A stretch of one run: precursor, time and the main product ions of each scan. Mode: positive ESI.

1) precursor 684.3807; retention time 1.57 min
peak 99.0145 297
peak 121.0744 361
peak 157.0558 141
peak 159.0524 156
peak 164.0850 999
peak 184.0228 410
peak 201.0509 610
peak 202.0517 117
peak 213.0527 125
peak 290.1262 944
peak 291.1284 167
peak 357.0968 157
peak 359.0924 193
peak 383.0764 216
peak 385.0889 126
peak 387.0871 160
peak 395.0710 262
peak 401.0880 279
peak 403.2166 208
peak 423.0665 141
peak 530.3212 201
peak 531.3238 113
peak 585.1587 159
peak 587.1584 265
peak 588.1586 114
peak 623.1343 397
peak 624.1369 214
peak 625.1326 145

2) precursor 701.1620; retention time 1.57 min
peak 164.0863 162
peak 290.1257 127
peak 359.0675 70
peak 563.1549 237
peak 565.1491 75
peak 607.1409 465
peak 608.1428 122
peak 609.1423 133
peak 644.0126 59
peak 665.1848 999
peak 666.1866 276
peak 667.1819 355
peak 668.1867 88
peak 701.1616 561

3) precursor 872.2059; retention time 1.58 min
peak 595.0930 59
peak 596.1051 26
peak 622.0347 37
peak 734.2025 27
peak 776.2110 527
peak 777.2074 192
peak 778.2015 221
peak 779.2028 94
peak 792.2385 27
peak 812.1894 129
peak 813.1989 50
peak 814.1801 79
peak 836.2326 557
peak 837.2317 263
peak 838.2270 198
peak 839.2343 135
peak 840.2160 35
peak 852.2314 31
peak 872.2055 999

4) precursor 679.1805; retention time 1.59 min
peak 121.0748 519
peak 157.0559 298
peak 164.0846 178
peak 184.0229 676
peak 201.0140 196
peak 201.0508 999
peak 213.0511 200
peak 241.0493 124
peak 290.1253 126
peak 357.0946 437
peak 359.0935 124
peak 383.0771 406
peak 385.0908 298
peak 387.0874 102
peak 393.0727 293
peak 395.0701 195
peak 401.0887 427
peak 402.0905 102
peak 421.0692 159
peak 423.0647 139
peak 441.1205 163
peak 585.1607 544
peak 586.1632 192
peak 587.1579 164
peak 621.1366 586
peak 622.1387 179
peak 623.1339 403
peak 679.1794 158

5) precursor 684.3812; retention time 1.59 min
peak 99.0148 335
peak 121.0743 293
peak 157.0550 134
peak 159.0528 104
peak 164.0850 901
peak 165.0884 153
peak 184.0229 400
peak 201.0507 500
peak 213.0506 104
peak 262.1281 122
peak 290.1265 999
peak 291.1305 212
peak 357.0941 108
peak 359.0925 238
peak 383.0770 176
peak 385.0874 101
peak 387.0901 108
peak 395.0700 246
peak 401.0865 318
peak 403.2165 195
peak 441.1219 120
peak 530.3190 226
peak 585.1605 116
peak 587.1554 241
peak 588.1627 109
peak 623.1345 373
peak 624.1348 234
peak 625.1340 181

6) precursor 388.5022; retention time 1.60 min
peak 100.0810 41
peak 148.9989 256
peak 150.0033 56
peak 168.0751 43
peak 233.0341 47
peak 246.0239 96
peak 255.0340 81
peak 263.1487 999
peak 264.1510 198
peak 290.2334 188
peak 368.0671 40
peak 386.2621 69

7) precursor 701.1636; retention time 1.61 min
peak 99.0140 57
peak 164.0869 230
peak 290.1271 126
peak 359.0692 41
peak 417.2307 78
peak 563.1483 190
peak 564.1512 101
peak 565.1423 60
peak 607.1422 475
peak 608.1460 151
peak 609.1415 206
peak 644.0197 89
peak 665.1843 999
peak 666.1893 408
peak 667.1843 447
peak 668.1805 126
peak 701.1639 675

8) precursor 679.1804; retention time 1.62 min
peak 121.0747 624
peak 157.0554 419
peak 164.0852 154
peak 173.0167 122
peak 184.0225 759
peak 201.0145 164
peak 201.0509 999
peak 213.0518 208
peak 241.0489 120
peak 290.1272 190
peak 357.0938 450
peak 358.0968 131
peak 359.0914 147
peak 383.0769 448
peak 385.0912 295
peak 393.0720 284
peak 395.0706 202
peak 401.0878 598
peak 421.0686 180
peak 423.0655 128
peak 441.1214 187
peak 585.1601 588
peak 586.1608 198
peak 587.1569 227
peak 621.1355 583
peak 622.1401 194
peak 623.1320 456
peak 679.1806 167

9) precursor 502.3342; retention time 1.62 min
peak 114.1006 999
peak 115.1031 116
peak 160.1115 142
peak 276.1822 69
peak 374.2222 422
peak 375.2239 83
peak 502.3337 440

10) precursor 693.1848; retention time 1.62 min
peak 86.0653 177
peak 129.9687 71
peak 180.0271 67
peak 182.0075 76
peak 193.0249 170
peak 198.0393 999
peak 199.0436 90
peak 200.0202 333
peak 211.0358 911
peak 212.0341 67
peak 215.0676 945
peak 216.0718 68
peak 217.0828 232
peak 239.0336 487
peak 419.1682 65
peak 435.1105 124
peak 436.1130 100
peak 451.1019 66
peak 453.1225 245
peak 454.1262 73
peak 455.1388 125
peak 457.1363 65
peak 479.0943 85
peak 622.0350 67
peak 657.2192 106
peak 659.2209 60
peak 691.1768 183
peak 693.1832 185

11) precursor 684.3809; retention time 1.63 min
peak 99.0151 324
peak 121.0748 409
peak 157.0551 131
peak 159.0529 150
peak 164.0850 768
peak 184.0234 532
peak 201.0507 623
peak 202.0549 113
peak 213.0512 132
peak 290.1263 999
peak 291.1305 155
peak 357.0946 151
peak 359.0953 212
peak 383.0757 230
peak 385.0846 173
peak 387.0868 152
peak 395.0709 281
peak 401.0872 311
peak 403.0835 107
peak 403.2151 163
peak 423.0641 147
peak 530.3218 228
peak 585.1578 173
peak 587.1552 319
peak 588.1533 120
peak 623.1313 490
peak 624.1428 229
peak 625.1346 169

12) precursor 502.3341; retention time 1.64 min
peak 114.1001 999
peak 115.1036 90
peak 160.1111 128
peak 374.2225 258
peak 375.2267 70
peak 502.3334 331

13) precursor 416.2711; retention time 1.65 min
peak 121.0737 29
peak 301.1261 22
peak 342.2309 83
peak 354.2648 32
peak 416.2708 999

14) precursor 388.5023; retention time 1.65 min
peak 115.9323 54
peak 147.0923 48
peak 149.0009 274
peak 155.9883 56
peak 212.0666 62
peak 263.1482 999
peak 264.1559 102
peak 279.0758 47
peak 290.2331 66
peak 346.2645 43
peak 386.2542 78

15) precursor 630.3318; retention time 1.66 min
peak 216.0841 999
peak 217.0881 196
peak 234.0952 42
peak 239.0723 79
peak 244.1163 42
peak 302.1422 52
peak 352.1625 72
peak 415.2305 105
peak 630.3336 59

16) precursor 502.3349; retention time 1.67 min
peak 114.1003 999
peak 115.1042 98
peak 160.1117 81
peak 374.2220 197
peak 375.2262 45
peak 502.3339 355

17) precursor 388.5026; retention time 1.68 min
peak 108.0148 63
peak 149.0009 170
peak 204.0264 112
peak 212.0671 102
peak 233.0342 52
peak 263.1477 999
peak 264.1504 56
peak 279.0779 264
peak 336.1666 65
peak 386.2571 51

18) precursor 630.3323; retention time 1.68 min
peak 206.1004 46
peak 216.0843 999
peak 217.0884 155
peak 234.0959 65
peak 239.0735 86
peak 244.1175 81
peak 352.1643 74
peak 415.2286 79

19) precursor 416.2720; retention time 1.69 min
peak 214.0360 44
peak 354.2646 34
peak 416.2711 999

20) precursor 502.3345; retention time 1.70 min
peak 114.1002 999
peak 115.1028 98
peak 160.1117 117
peak 374.2222 421
peak 375.2244 85
peak 502.3339 400

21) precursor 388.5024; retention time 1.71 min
peak 115.9323 60
peak 127.0052 64
peak 133.9436 54
peak 148.9998 337
peak 167.0105 52
peak 204.0222 51
peak 263.1471 999
peak 264.1528 60
peak 279.0780 92

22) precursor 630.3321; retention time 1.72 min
peak 216.0845 999
peak 217.0869 154
peak 226.0845 41
peak 234.0976 73
peak 244.1192 101
peak 413.2161 64

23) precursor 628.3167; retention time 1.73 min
peak 134.0708 53
peak 206.0995 52
peak 216.0844 999
peak 217.0876 140
peak 226.0829 77
peak 234.0967 80
peak 244.1181 175
peak 413.2153 72
peak 625.0339 41

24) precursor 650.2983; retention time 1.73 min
peak 390.1399 13
peak 391.1401 5
peak 404.1268 7
peak 544.2155 13
peak 622.0276 6
peak 650.2985 999

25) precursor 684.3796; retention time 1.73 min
peak 99.0142 211
peak 164.0854 999
peak 165.0884 119
peak 262.1298 102
peak 290.1263 857
peak 291.1299 196
peak 417.2326 174
peak 622.0278 44

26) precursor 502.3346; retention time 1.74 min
peak 114.1005 999
peak 115.1036 113
peak 160.1106 157
peak 374.2210 345
peak 375.2281 60
peak 502.3329 486

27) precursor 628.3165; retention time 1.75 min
peak 134.0718 43
peak 206.0996 50
peak 209.0573 45
peak 216.0847 999
peak 217.0877 155
peak 226.0838 92
peak 234.0963 67
peak 244.1186 147
peak 282.1152 46
peak 413.2141 69

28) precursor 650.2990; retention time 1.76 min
peak 390.1380 14
peak 391.1400 5
peak 404.1235 6
peak 435.1947 6
peak 523.2016 8
peak 544.2198 12
peak 594.2726 11
peak 650.2988 999

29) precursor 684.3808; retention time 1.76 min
peak 99.0146 199
peak 164.0854 999
peak 165.0885 125
peak 262.1296 105
peak 290.1265 856
peak 291.1302 166
peak 417.2334 149

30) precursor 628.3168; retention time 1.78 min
peak 134.0712 42
peak 206.0997 53
peak 209.0565 46
peak 216.0847 999
peak 217.0880 141
peak 226.0845 94
peak 234.0969 84
peak 244.1182 137
peak 282.1143 47
peak 413.2158 74

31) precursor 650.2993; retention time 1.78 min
peak 390.1388 12
peak 404.1150 7
peak 435.1970 7
peak 523.1986 8
peak 544.2160 11
peak 594.2690 8
peak 650.2987 999

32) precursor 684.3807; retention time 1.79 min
peak 99.0148 201
peak 164.0852 999
peak 165.0882 107
peak 262.1296 98
peak 290.1263 766
peak 291.1300 141
peak 417.2323 135

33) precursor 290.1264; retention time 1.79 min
peak 99.0146 670
peak 132.0569 49
peak 149.0588 107
peak 164.0846 999
peak 165.0901 47

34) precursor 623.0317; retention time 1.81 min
peak 216.0843 110
peak 287.9333 41
peak 289.9310 70
peak 290.9160 43
peak 329.9489 42
peak 331.9436 123
peak 333.9391 42
peak 351.9518 90
peak 353.9469 46
peak 373.9577 42
peak 393.9634 226
peak 395.9608 43
peak 413.9704 148
peak 415.9668 150
peak 455.9825 186
peak 457.9795 69
peak 475.9902 227
peak 477.9849 374
peak 540.0040 952
peak 541.0067 93
peak 558.0151 323
peak 559.0159 38
peak 623.0316 999

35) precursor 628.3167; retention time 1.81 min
peak 206.0989 49
peak 216.0843 999
peak 217.0879 155
peak 226.0847 90
peak 234.0963 81
peak 244.1183 120
peak 282.1147 46
peak 413.2160 75

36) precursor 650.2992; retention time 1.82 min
peak 390.1374 10
peak 404.1238 6
peak 435.1938 9
peak 523.1924 5
peak 544.2155 7
peak 594.2715 8
peak 650.2983 999

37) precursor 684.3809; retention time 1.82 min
peak 99.0149 191
peak 164.0851 999
peak 165.0885 114
peak 262.1297 96
peak 290.1263 776
peak 291.1298 135
peak 417.2323 127

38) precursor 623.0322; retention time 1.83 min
peak 125.9652 38
peak 216.0846 57
peak 269.9232 43
peak 287.9354 38
peak 289.9312 67
peak 291.9272 39
peak 311.9366 38
peak 329.9485 41
peak 331.9439 114
peak 351.9512 79
peak 353.9474 43
peak 373.9552 42
peak 393.9638 223
peak 395.9596 40
peak 413.9709 142
peak 415.9659 139
peak 455.9830 179
peak 457.9796 69
peak 475.9900 207
peak 477.9854 359
peak 540.0040 932
peak 541.0052 110
peak 558.0153 312
peak 623.0319 999

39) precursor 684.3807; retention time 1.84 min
peak 99.0147 189
peak 164.0852 999
peak 165.0887 124
peak 262.1297 99
peak 290.1262 737
peak 291.1300 138
peak 417.2318 131
peak 418.2363 41

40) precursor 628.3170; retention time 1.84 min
peak 111.0529 42
peak 206.1000 46
peak 209.0570 57
peak 216.0847 999
peak 217.0882 163
peak 226.0841 90
peak 234.0966 83
peak 244.1179 131
peak 282.1151 57
peak 413.2147 88
peak 515.2286 48

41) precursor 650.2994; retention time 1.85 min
peak 332.0910 7
peak 343.1295 7
peak 390.1392 9
peak 404.1138 7
peak 435.1965 7
peak 523.1990 9
peak 544.2215 8
peak 594.2766 9
peak 650.2990 999

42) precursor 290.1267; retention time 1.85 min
peak 99.0142 660
peak 149.0582 174
peak 164.0847 999
peak 165.0903 82
peak 256.9330 52

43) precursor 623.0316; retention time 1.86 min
peak 125.9655 39
peak 216.0844 67
peak 269.9228 47
peak 289.9312 69
peak 290.9141 51
peak 291.9280 44
peak 331.9437 118
peak 351.9508 87
peak 353.9476 45
peak 393.9633 209
peak 395.9601 43
peak 413.9707 138
peak 415.9659 141
peak 455.9827 188
peak 457.9796 62
peak 475.9901 211
peak 477.9854 347
peak 478.9847 41
peak 540.0036 947
peak 541.0068 105
peak 558.0154 300
peak 623.0316 999

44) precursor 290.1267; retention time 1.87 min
peak 99.0146 593
peak 115.9323 54
peak 132.0579 47
peak 149.0605 67
peak 164.0854 999
peak 165.0884 169

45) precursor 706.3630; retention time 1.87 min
peak 198.0383 43
peak 215.0661 31
peak 225.0531 19
peak 253.0509 15
peak 312.1093 30
peak 313.1149 13
peak 417.2243 42
peak 418.2230 13
peak 449.1258 8
peak 486.2469 10
peak 524.3112 39
peak 542.2314 11
peak 543.2358 8
peak 608.3179 9
peak 622.0267 12
peak 644.0063 45
peak 645.0068 13
peak 650.2974 41
peak 651.3062 19
peak 666.2527 7
peak 684.2725 8
peak 706.3646 999

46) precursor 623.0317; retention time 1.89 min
peak 216.0845 57
peak 269.9236 40
peak 287.9349 38
peak 289.9309 64
peak 290.9160 44
peak 291.9276 39
peak 331.9443 97
peak 351.9506 75
peak 353.9468 43
peak 373.9579 42
peak 393.9635 220
peak 395.9586 38
peak 413.9705 139
peak 415.9668 123
peak 455.9824 174
peak 457.9781 49
peak 475.9892 202
peak 477.9856 352
peak 478.9818 41
peak 540.0041 904
peak 541.0063 110
peak 558.0151 281
peak 623.0314 999

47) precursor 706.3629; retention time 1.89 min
peak 86.0647 13
peak 198.0427 26
peak 215.0663 13
peak 225.0525 36
peak 226.0604 11
peak 253.0509 15
peak 312.1083 49
peak 313.1171 13
peak 417.2234 66
peak 513.2661 10
peak 524.3098 40
peak 525.3087 9
peak 542.2390 13
peak 644.0049 37
peak 650.2993 41
peak 651.3047 30
peak 666.2549 11
peak 667.2595 11
peak 706.3621 999

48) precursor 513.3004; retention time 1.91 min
peak 86.0647 139
peak 132.0736 41
peak 182.1389 46
peak 196.1503 82
peak 211.1290 28
peak 214.1247 28
peak 271.1509 36
peak 413.2591 30
peak 484.3371 66
peak 513.2997 999

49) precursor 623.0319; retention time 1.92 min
peak 125.9655 43
peak 269.9237 44
peak 289.9306 50
peak 290.9149 36
peak 291.9269 42
peak 329.9488 41
peak 331.9437 110
peak 333.9407 37
peak 351.9513 91
peak 353.9462 39
peak 373.9564 40
peak 393.9634 219
peak 395.9589 41
peak 413.9710 144
peak 415.9668 123
peak 455.9831 188
peak 457.9789 60
peak 475.9892 196
peak 477.9857 345
peak 478.9861 39
peak 540.0037 891
peak 541.0056 99
peak 558.0150 326
peak 623.0316 999

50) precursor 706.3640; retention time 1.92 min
peak 198.0407 30
peak 207.0382 15
peak 215.0672 26
peak 225.0509 23
peak 253.0536 11
peak 312.1092 34
peak 344.1313 14
peak 417.2259 52
peak 418.2226 25
peak 438.2325 12
peak 524.3079 35
peak 525.3032 16
peak 542.2490 17
peak 608.3212 12
peak 611.2382 18
peak 622.0206 16
peak 644.0133 37
peak 650.2938 53
peak 651.3054 20
peak 706.3638 999

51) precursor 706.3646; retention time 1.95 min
peak 198.0405 38
peak 207.0442 27
peak 225.0527 33
peak 312.1136 27
peak 417.2236 90
peak 524.3068 46
peak 542.2403 21
peak 622.0250 40
peak 644.0073 119
peak 645.0127 19
peak 650.2950 28
peak 706.3626 999

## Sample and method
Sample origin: Moorena bouillonii
MS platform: impact HD
Study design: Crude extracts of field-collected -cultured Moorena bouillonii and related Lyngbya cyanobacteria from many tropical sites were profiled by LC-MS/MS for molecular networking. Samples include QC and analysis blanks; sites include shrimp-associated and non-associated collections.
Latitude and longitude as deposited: 14.33 S, 170.80 W
Shrimp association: shrimp
Extract: dichloromethane-methanol (2:1)
Setting: American Samoa
Material: cyanobacterial biomass
Dataset: Moorena bouillonii extracts
Tags: Cyanobacterium, Moorena bouillonii
